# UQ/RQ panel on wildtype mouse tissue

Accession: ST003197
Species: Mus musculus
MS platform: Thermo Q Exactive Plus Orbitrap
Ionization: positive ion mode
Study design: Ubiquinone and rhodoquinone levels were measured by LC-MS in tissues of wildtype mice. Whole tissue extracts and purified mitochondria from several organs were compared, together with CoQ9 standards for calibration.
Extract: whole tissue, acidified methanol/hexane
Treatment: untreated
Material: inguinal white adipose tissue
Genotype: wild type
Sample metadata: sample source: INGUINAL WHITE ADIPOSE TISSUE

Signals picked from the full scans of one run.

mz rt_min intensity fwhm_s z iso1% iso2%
853.623 9.52 1.9e4 3 - - -
788.600 9.52 1.8e4 2 - - -
829.618 9.52 1.6e4 2 - - -
672.519 9.52 1.5e4 2 - - -
851.605 9.52 1.5e4 3 - - -
771.603 9.52 1.5e4 1 1 72 -
825.578 9.52 2.3e4 5 - - -
878.752 9.52 1.7e4 3 - - -
863.662 9.52 4.4e4 2 - - -
880.660 9.52 2.6e4 4 - - -
677.471 9.52 1.7e4 1 - - -
781.592 9.52 1.7e4 2 - - -
837.612 9.53 2.6e4 1 - - -
957.702 9.53 1.5e4 3 - - -
899.688 9.53 2.4e4 2 - - -
945.725 9.53 2.2e4 2 - - -
901.702 9.53 1.9e4 2 - - -
827.605 9.53 1.8e4 1 - - -
809.585 9.53 1.9e4 1 - - -
904.674 9.53 1.8e4 4 - - -
757.587 9.54 2.0e4 2 - - -
811.572 9.54 2.9e4 1 - - -
856.655 9.54 2.1e4 3 - - -
638.616 9.54 1.6e4 1 - - -
653.470 9.54 1.5e4 2 - - -
726.451 9.54 1.9e4 7 - - -
672.535 9.54 1.8e4 1 - - -
758.572 9.54 1.8e4 29 - - -
750.519 9.54 1.7e4 3 - - -
769.592 9.54 1.7e4 3 - - -
813.605 9.55 3.2e4 10 - - -
752.515 9.55 2.0e4 2 - - -
751.532 9.55 1.8e4 14 - - -
635.462 9.55 1.6e4 1 - - -
845.601 9.55 1.6e4 1 - - -
649.445 9.55 2.2e4 1 - - -
793.583 9.55 2.0e4 3 - - -
821.623 9.55 2.0e4 1 - - -
614.493 9.55 1.5e4 1 - - -
829.621 9.55 2.2e4 6 - - -
812.615 9.55 1.6e4 5 - - -
953.727 9.56 2.7e4 3 - - -
845.616 9.56 1.6e4 1 - - -
856.643 9.56 2.0e4 3 - - -
797.563 9.56 1.8e4 1 - - -
795.598 9.56 1.6e4 1 - - -
810.564 9.56 1.7e4 3 - - -
610.602 9.56 3.0e4 5 - - -
853.605 9.56 2.3e4 2 - - -
864.653 9.56 2.3e4 8 - - -
632.643 9.56 2.3e4 11 - - -
757.588 9.56 2.0e4 1 - - -
877.626 9.56 1.8e4 2 - - -
838.622 9.56 1.6e4 2 - - -
767.545 9.56 1.6e4 1 - - -
621.439 9.57 2.7e4 9 - - -
701.403 9.57 3.9e4 1 - - -
841.696 9.58 4.6e4 16 - - -
861.626 9.58 2.2e4 7 - - -
783.565 9.58 2.0e4 1 - - -
965.709 9.58 2.0e4 2 - - -
659.531 9.58 1.9e4 5 - - -
874.806 9.58 1.7e4 5 - - -
946.725 9.58 1.6e4 5 - - -
601.519 9.58 1.8e4 6 - - -
900.796 9.58 1.6e4 1 - - -
858.667 9.58 2.5e4 4 - - -
929.670 9.59 4.5e4 45 1 56 -
951.700 9.59 4.1e4 8 - - -
890.667 9.59 4.1e4 26 - - -
863.651 9.59 3.8e4 3 - - -
953.716 9.59 2.6e4 3 - - -
773.563 9.59 2.6e4 8 - - -
673.489 9.59 2.6e4 10 - - -
757.582 9.59 2.4e4 7 - - -
827.600 9.59 2.3e4 5 1 55 -
809.584 9.59 2.1e4 2 - - -
864.641 9.59 2.1e4 2 - - -
967.714 9.59 2.1e4 8 - - -
944.720 9.59 2.1e4 4 - - -
731.548 9.59 2.0e4 2 - - -
639.414 9.59 2.0e4 13 - - -
845.608 9.59 1.9e4 7 - - -
838.618 9.59 1.8e4 5 - - -
957.708 9.59 1.7e4 8 1 54 -
833.598 9.59 1.6e4 3 - - -
941.721 9.59 4.6e4 29 - - -
949.688 9.59 4.4e4 67 - - -
839.672 9.59 4.0e4 13 1 72 -
855.640 9.59 3.8e4 30 1 54 -
799.574 9.59 3.7e4 14 1 52 -
872.764 9.59 3.1e4 10 - - -
899.743 9.59 3.0e4 3 - - -
879.741 9.59 3.0e4 2 - - -
842.700 9.59 2.9e4 17 - - -
904.673 9.59 2.8e4 5 - - -
928.703 9.59 2.6e4 9 - - -
645.449 9.59 2.5e4 9 - - -
835.588 9.59 2.5e4 1 - - -
759.564 9.59 2.2e4 12 - - -
745.540 9.59 2.1e4 5 - - -
651.453 9.59 2.0e4 7 - - -
959.712 9.59 2.0e4 9 - - -
952.719 9.59 1.9e4 1 - - -
771.604 9.59 1.9e4 3 - - -
793.572 9.59 1.9e4 1 - - -
821.618 9.59 1.9e4 4 - - -
847.629 9.59 1.8e4 7 1 67 -
946.704 9.59 1.6e4 1 - - -
971.730 9.59 1.6e4 3 - - -
878.758 9.59 1.5e4 3 - - -
729.421 9.59 1.5e4 22 - - -
650.440 9.59 1.5e4 4 - - -
672.536 9.59 1.7e4 3 - - -
878.746 9.59 1.7e4 4 - - -
675.503 9.59 1.6e4 4 - - -
801.596 9.59 3.2e4 8 - - -
837.613 9.59 2.9e4 3 - - -
787.584 9.59 2.9e4 12 1 73 -
619.440 9.59 2.2e4 11 - - -
781.600 9.59 2.0e4 2 - - -
770.615 9.59 1.8e4 1 - - -
961.712 9.59 1.8e4 9 1 62 -
750.530 9.59 1.5e4 7 - - -
727.465 9.60 1.6e4 3 - - -
954.735 9.60 1.6e4 5 - - -
817.586 9.60 1.6e4 12 1 56 -
791.557 9.60 1.5e4 13 - - -
621.429 9.60 2.6e4 1 1 42 -
737.546 9.60 2.2e4 3 - - -
788.602 9.60 2.0e4 8 1 74 -
638.605 9.60 1.8e4 5 - - -
648.473 9.60 1.7e4 5 - - -
774.570 9.60 1.6e4 3 - - -
642.514 9.60 1.6e4 20 1 33 -
747.536 9.60 1.6e4 6 - - -
947.690 9.60 2.9e4 5 1 68 -
827.608 9.60 2.5e4 2 - - -
944.714 9.60 1.8e4 1 - - -
774.578 9.60 1.8e4 5 - - -
701.403 9.61 3.8e4 1 - - -
671.470 9.61 2.8e4 8 - - -
797.572 9.61 2.3e4 2 1 52 -
901.714 9.61 2.3e4 1 - - -
952.702 9.61 1.9e4 2 - - -
967.698 9.61 1.7e4 1 - - -
836.596 9.61 1.5e4 4 - - -
666.640 9.61 1.6e4 9 - - -
762.561 9.61 1.5e4 9 - - -
785.569 9.62 3.3e4 13 - - -
773.569 9.62 2.5e4 1 - - -
877.756 9.62 2.2e4 2 - - -
600.470 9.62 2.0e4 29 - - -
965.713 9.62 1.8e4 6 - - -
812.613 9.62 1.4e4 2 - - -
811.577 9.62 3.2e4 5 - - -
809.567 9.62 2.2e4 1 - - -
713.434 9.62 2.0e4 5 - - -
859.684 9.62 1.9e4 5 - - -
727.448 9.62 1.7e4 2 1 33 -
730.563 9.62 1.6e4 8 - - -
781.588 9.62 1.6e4 3 1 69 -
732.546 9.62 1.6e4 1 - - -
751.528 9.62 1.5e4 1 - - -
753.522 9.62 1.6e4 6 1 36 -
953.726 9.62 2.2e4 1 - - -
681.488 9.63 2.7e4 23 - - -
621.442 9.63 2.5e4 2 - - -
851.718 9.63 1.5e4 2 - - -
643.442 9.63 1.4e4 8 - - -
675.514 9.63 1.5e4 1 - - -
648.478 9.63 1.8e4 2 - - -
853.624 9.64 1.8e4 1 - - -
888.747 9.64 1.6e4 1 - - -
835.585 9.64 2.2e4 3 - - -
861.618 9.64 2.1e4 2 - - -
823.591 9.64 2.0e4 3 - - -
688.520 9.64 1.8e4 2 - - -
803.601 9.64 1.5e4 4 1 59 -
926.703 9.65 2.8e4 5 - - -
793.575 9.65 1.9e4 3 - - -
963.724 9.65 1.9e4 3 - - -
901.672 9.65 1.9e4 1 - - -
732.554 9.65 1.7e4 3 - - -
952.709 9.65 1.7e4 2 - - -
610.599 9.65 2.6e4 3 1 55 -
967.710 9.65 1.9e4 4 - - -
969.721 9.65 1.6e4 5 - - -
723.506 9.65 1.5e4 1 - - -
675.504 9.65 1.5e4 4 - - -
745.533 9.65 1.5e4 2 - - -
701.412 9.65 4.7e4 8 - - -
941.723 9.65 3.9e4 4 - - -
947.702 9.65 2.9e4 2 - - -
773.562 9.65 2.5e4 5 - - -
880.661 9.65 2.4e4 1 - - -
783.600 9.65 2.3e4 2 - - -
858.673 9.65 2.3e4 5 - - -
944.722 9.65 1.9e4 6 - - -
653.469 9.65 1.7e4 8 - - -
